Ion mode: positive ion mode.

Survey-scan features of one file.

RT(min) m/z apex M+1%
4.01 112.019 9.5e0 -
4.03 115.975 1.2e1 -
4.03 186.958 3.2e1 -
4.03 660.760 1.1e1 -
4.03 114.979 8.1e0 -
4.04 664.053 7.1e0 -
4.06 547.112 5.0e1 -
4.06 567.328 1.2e1 -
4.07 595.135 3.5e1 -
4.07 433.088 3.1e1 -
4.08 1069.031 5.5e1 -
4.08 702.049 1.7e1 -
4.08 171.994 9.1e0 -
4.09 436.000 3.7e1 -
4.11 844.048 6.1e0 -
4.13 151.043 5.2e1 -
4.14 114.972 1.0e1 -
4.14 691.588 8.1e0 -
4.15 587.088 5.4e1 -
4.16 773.140 3.1e1 -
4.16 665.036 2.0e1 -
4.16 310.026 1.7e1 -
4.19 112.965 1.1e1 -
4.20 159.104 1.2e1 -
4.20 100.512 8.1e0 -
4.23 171.993 1.4e1 -
4.24 100.514 6.6e0 -
4.24 159.964 9.1e0 -
4.25 452.190 8.1e0 -
4.25 117.938 7.5e0 -
4.28 1211.222 4.8e1 -
4.28 111.991 1.3e1 -
4.29 946.110 1.9e1 -
4.30 918.263 6.1e0 -
4.30 652.038 1.4e1 -
4.32 130.017 1.3e1 -
4.33 236.931 6.1e0 -
4.34 186.958 2.8e1 -
4.34 117.967 6.7e0 -
4.35 113.970 5.4e1 -
4.36 115.971 1.4e1 -
4.36 159.967 9.1e0 -
4.37 536.196 1.4e1 -
4.38 337.052 2.1e1 -
4.39 179.071 4.6e1 -
4.39 779.131 4.4e1 33
4.39 182.958 7.1e0 -
4.41 801.131 3.0e1 -
4.42 464.099 3.8e1 -
4.43 657.128 2.8e1 -
4.44 141.961 4.1e1 -
4.45 130.011 1.9e1 -
4.47 804.369 1.5e1 -
4.47 111.992 1.1e1 -
4.48 141.964 3.2e1 -
4.48 737.353 1.0e1 -
4.49 145.936 1.5e1 -
4.52 331.065 1.2e1 -
4.55 110.020 1.6e1 -
4.56 158.005 4.5e1 -
4.56 435.100 2.3e1 -
4.56 159.970 1.0e1 -
4.57 757.140 5.9e1 -
4.57 116.984 8.1e0 -
4.58 102.018 2.4e1 -
4.58 111.987 1.6e1 -
4.58 182.964 9.9e0 -
4.59 111.523 8.1e0 -
4.60 156.970 1.0e1 -
4.61 117.942 7.1e0 -
4.61 169.980 7.1e0 -
4.62 128.957 4.8e1 -
4.62 112.961 1.1e1 -
4.62 371.225 9.1e0 -
4.63 347.154 6.0e1 -
4.63 145.934 1.3e1 -
4.63 481.204 7.1e0 -
4.64 669.119 5.9e1 -
4.64 559.113 1.3e1 -
4.65 543.148 4.3e1 -
4.65 137.061 2.1e1 -
4.66 323.113 5.3e1 -
4.66 611.126 1.1e1 -
4.68 148.056 1.5e1 -
4.68 114.973 1.5e1 -
4.69 154.992 1.1e1 -
4.70 169.978 1.4e1 -
4.72 117.938 8.4e0 -
4.73 110.024 1.4e1 -
4.73 145.943 9.1e0 -
4.74 182.966 9.1e0 -
4.78 158.007 4.6e1 -
4.79 100.512 1.3e1 -
4.79 112.962 1.1e1 -
4.79 116.978 7.1e0 -
4.80 186.954 3.1e1 -
4.80 171.993 1.6e1 -
4.80 159.965 1.2e1 -
4.80 143.960 9.1e0 -
4.81 115.967 1.4e1 -
4.83 111.988 1.4e1 -
4.85 679.051 2.4e1 -
4.85 1624.203 1.6e1 -
4.85 117.941 8.4e0 -
4.85 795.075 5.4e1 -
4.85 854.073 4.9e1 -
4.85 1594.196 2.9e1 -
4.85 797.082 1.6e1 -
4.85 764.138 1.4e1 -
4.86 813.127 3.4e1 -
4.86 810.090 1.3e1 -
4.86 765.128 7.1e0 -
4.86 1210.121 7.1e0 -
4.87 797.615 3.5e1 -
4.87 827.068 3.4e1 -
4.87 1596.180 2.2e1 -
4.88 785.139 2.6e1 54
4.88 595.128 2.1e1 -
4.88 130.015 1.7e1 -
4.88 159.972 1.1e1 -
4.88 819.137 1.0e1 -
4.88 143.968 8.6e0 -
4.90 339.069 7.8e0 -
4.90 657.151 2.6e1 -
4.91 158.006 3.5e1 -
4.91 112.021 2.0e1 -
4.91 510.106 1.4e1 -
4.92 236.947 6.1e0 -
4.96 158.002 4.4e1 -
4.96 111.991 2.0e1 -
4.96 581.121 1.3e1 -
4.97 567.143 2.6e1 -
4.99 158.005 3.9e1 -
5.01 112.964 1.4e1 -
5.04 569.279 4.7e1 -
5.05 655.142 2.2e1 -
5.07 589.159 2.5e1 -
5.07 100.514 1.2e1 -
5.07 115.970 1.6e1 -
5.09 186.959 4.0e1 -
5.09 348.072 1.2e1 -
5.09 156.963 1.0e1 -
5.10 112.023 1.7e1 -
5.10 599.104 7.1e0 -
5.11 158.008 3.5e1 -
5.12 351.054 1.7e1 -
5.12 788.160 8.1e0 -
5.13 141.966 3.5e1 -
5.13 787.147 2.4e1 -
5.13 112.018 2.1e1 -
5.13 552.229 1.0e1 -
5.14 595.133 2.7e1 -
5.15 128.955 4.6e1 -
5.15 111.024 4.5e1 -
5.15 116.980 7.2e0 -
5.16 139.993 1.2e1 -
5.17 303.878 8.1e0 -
5.18 799.121 4.3e1 -
5.18 639.157 2.5e1 -
5.18 111.989 1.8e1 -
5.18 159.967 1.1e1 -
5.18 241.884 9.1e0 -
5.19 186.955 3.8e1 -
5.19 110.024 2.0e1 -
5.19 143.042 9.0e0 -
5.21 115.972 1.4e1 -
5.23 130.011 1.9e1 -
5.23 123.049 1.3e1 -
5.23 100.515 1.0e1 -
5.24 111.023 4.2e1 -
5.25 158.004 3.9e1 -
5.26 858.131 1.6e1 -
5.28 112.017 1.6e1 -
5.29 590.040 3.0e1 -
5.29 354.071 2.9e1 -
5.29 635.992 1.2e1 -
5.29 892.138 1.0e1 -
5.30 525.097 3.3e1 -
5.30 332.073 1.2e1 -
5.34 845.142 3.5e1 -
5.34 133.106 2.7e1 -
5.34 114.977 1.0e1 -
5.35 191.143 3.0e1 -
5.35 111.989 1.8e1 -
5.35 266.056 1.1e1 -
5.36 169.980 1.1e1 -
5.39 110.022 1.4e1 -
5.39 100.515 1.2e1 -
5.39 156.968 9.7e0 -
5.40 128.958 4.2e1 -
5.41 186.955 3.9e1 -
5.41 171.996 1.4e1 -
5.42 130.011 1.5e1 -
5.42 347.068 9.1e0 -
5.43 158.005 4.1e1 -
5.43 159.964 1.2e1 -
5.44 520.199 1.3e1 -
5.45 141.964 4.4e1 -
5.46 659.151 5.3e1 -
5.46 159.969 1.4e1 -
5.47 719.161 3.4e1 -
5.48 491.081 1.4e1 -
5.49 111.986 1.6e1 -
5.49 117.941 9.1e0 -
5.50 744.160 3.1e1 -
5.50 112.957 8.1e0 -
5.50 236.166 7.1e0 -
5.50 131.973 6.8e0 -
5.51 771.163 2.5e1 -
5.51 114.975 1.0e1 -
5.52 128.955 4.6e1 -
5.52 331.069 3.3e1 -
5.52 963.204 1.5e1 -
5.52 115.969 1.5e1 -
5.53 111.024 5.4e1 -
5.53 745.140 4.2e1 -
5.53 671.150 2.4e1 -
5.54 447.203 1.2e1 -
5.55 100.514 1.0e1 -
5.56 671.133 8.1e0 -
5.56 801.180 2.0e1 -
5.56 112.961 1.2e1 -
5.56 285.163 7.1e0 -
5.58 102.020 2.1e1 -
5.59 145.929 7.1e0 -
5.61 139.997 8.9e0 -
5.61 158.006 3.6e1 -
5.62 112.021 2.2e1 -
5.63 468.202 2.1e1 -
5.63 661.149 1.1e1 -
5.64 719.166 4.6e1 -
5.64 493.111 1.9e1 -
5.66 141.962 3.8e1 -
5.66 130.012 2.3e1 -
5.66 169.982 1.5e1 -
5.67 159.972 1.6e1 -
5.68 567.131 4.6e1 -
5.68 112.966 1.6e1 -
5.69 154.993 1.2e1 -
5.72 112.019 2.4e1 -
5.72 773.200 1.5e1 -
5.72 114.972 1.3e1 -
5.72 143.043 1.0e1 -
5.72 130.010 1.8e1 -
5.72 102.014 1.3e1 -
5.73 771.159 3.6e1 -
5.73 100.513 1.1e1 -
5.74 115.975 1.5e1 -
5.75 130.015 1.6e1 -
5.76 213.144 3.4e1 -
5.77 159.966 1.1e1 -
5.80 128.955 4.9e1 -
5.81 186.956 4.4e1 -
5.82 156.973 9.7e0 -
5.83 219.101 1.6e1 -
5.83 114.976 1.2e1 -
5.83 468.213 1.0e1 -
5.85 241.885 9.1e0 -
5.85 131.972 7.1e0 -
5.87 143.961 9.1e0 -
5.88 110.024 1.7e1 -
5.88 102.019 1.7e1 -
5.89 169.980 1.8e1 -
5.89 171.990 1.1e1 -
5.89 126.971 9.1e0 -
5.90 776.147 1.1e1 -
5.93 158.009 3.1e1 -
5.94 1278.937 1.3e1 -
5.94 689.185 6.1e0 -
5.94 112.958 1.4e1 -
5.94 527.126 9.1e0 -
5.95 139.994 1.4e1 -
5.95 112.521 8.1e0 -
5.95 139.032 7.1e0 -
5.98 186.955 4.2e1 -
5.98 745.143 1.2e1 -
6.00 211.128 2.4e1 -
6.01 117.963 6.8e0 -
6.02 159.965 1.6e1 -
6.02 143.044 1.0e1 -
6.05 169.976 1.5e1 -
6.05 145.932 1.3e1 -
6.05 112.021 2.8e1 -
6.06 182.979 1.4e1 -
6.08 186.954 4.3e1 -
6.08 149.958 9.1e0 -
6.09 659.149 4.4e1 -
6.09 158.004 4.2e1 -
6.12 115.971 1.9e1 -
6.13 184.986 7.3e0 -
6.14 141.963 4.2e1 -
6.14 143.040 9.1e0 -
6.16 186.958 4.5e1 -
6.17 130.013 2.1e1 -
6.17 112.963 1.3e1 -
6.18 143.966 9.6e0 -
6.19 111.524 1.1e1 -
6.20 156.968 1.4e1 -
6.21 111.986 2.5e1 -
6.21 159.969 1.3e1 -
6.23 145.938 1.2e1 -
6.23 140.995 1.0e1 -
6.24 128.956 5.6e1 -
6.24 158.005 3.8e1 -
6.25 241.877 1.0e1 -
6.26 184.971 1.0e1 -
6.27 111.521 1.3e1 -
6.27 117.966 8.1e0 -
6.28 690.162 1.3e1 -
6.29 169.980 1.7e1 -
6.30 115.969 1.6e1 -
6.30 117.936 7.1e0 -
6.32 161.133 1.4e1 -
6.33 481.295 4.1e1 -
6.33 102.021 1.7e1 -
6.33 100.514 1.3e1 -
6.33 112.961 1.1e1 -
6.34 171.996 1.2e1 -
6.35 439.083 7.1e0 -
6.37 143.042 1.2e1 -
6.38 141.961 4.0e1 -
6.38 176.973 7.1e0 -
6.40 130.974 5.7e1 -
6.41 547.262 2.9e1 -
6.41 255.203 1.5e1 -
6.41 111.526 8.1e0 -
6.42 130.012 2.2e1 -
6.43 102.100 7.1e0 -
6.43 149.137 8.2e0 -
6.43 165.990 6.1e0 -
6.45 115.972 1.3e1 -
6.45 159.967 1.2e1 -
6.46 182.978 1.5e1 -
6.48 405.105 2.0e1 -
6.48 115.969 1.6e1 -
6.48 730.160 7.1e0 -
6.49 172.000 1.4e1 -
6.49 100.516 1.3e1 -
6.49 269.130 9.7e0 -
6.49 208.944 7.8e0 -
6.50 145.935 1.4e1 -
6.51 143.966 9.1e0 -
6.52 154.993 1.3e1 -
6.53 112.021 3.3e1 -
6.54 141.962 4.0e1 -
6.54 186.961 3.9e1 -
6.56 100.512 1.2e1 -
6.59 130.014 2.2e1 -
6.59 112.962 1.7e1 -
6.61 158.004 4.0e1 -
6.62 549.273 3.0e1 -
6.63 117.939 1.0e1 -
6.64 567.282 2.5e1 -
6.64 137.992 7.2e0 -
6.65 158.008 3.7e1 -
6.68 115.969 1.8e1 -
6.68 154.999 1.5e1 -
6.71 186.956 4.2e1 -
6.71 102.018 2.1e1 -
6.71 110.025 2.4e1 -
6.71 169.972 1.3e1 -
6.71 143.042 1.2e1 -
6.72 154.991 2.2e1 -
6.73 171.150 7.1e0 -
6.74 110.021 2.1e1 -
6.74 159.967 1.6e1 -
6.76 143.047 1.0e1 -
6.76 130.011 2.1e1 -
6.77 154.995 1.7e1 -
6.77 117.942 7.1e0 -
6.78 100.514 1.3e1 -
6.78 114.970 9.4e0 -
6.79 111.529 6.5e0 -
6.82 182.964 1.2e1 -
6.82 112.020 3.2e1 -
6.82 111.987 1.7e1 -
6.82 100.018 8.1e0 -
6.83 186.957 4.7e1 -
6.84 158.009 3.1e1 -
6.85 140.961 9.1e0 -
6.87 141.963 3.9e1 -
6.87 102.096 6.6e0 -
6.90 112.963 1.4e1 -
6.93 114.972 1.3e1 -
6.93 130.016 1.8e1 -
6.95 158.005 3.9e1 -
6.95 154.990 1.6e1 -
6.96 145.956 9.1e0 -
6.97 100.511 1.6e1 -
6.98 100.514 1.5e1 -
6.98 169.982 1.3e1 -
6.99 599.262 3.6e1 -
6.99 111.523 1.0e1 -
7.01 557.136 2.8e1 -
7.01 159.962 1.1e1 -
7.01 116.981 8.3e0 -
7.02 143.041 1.3e1 -
7.02 208.942 8.1e0 -
7.04 171.994 1.5e1 -
7.07 714.011 4.3e1 -
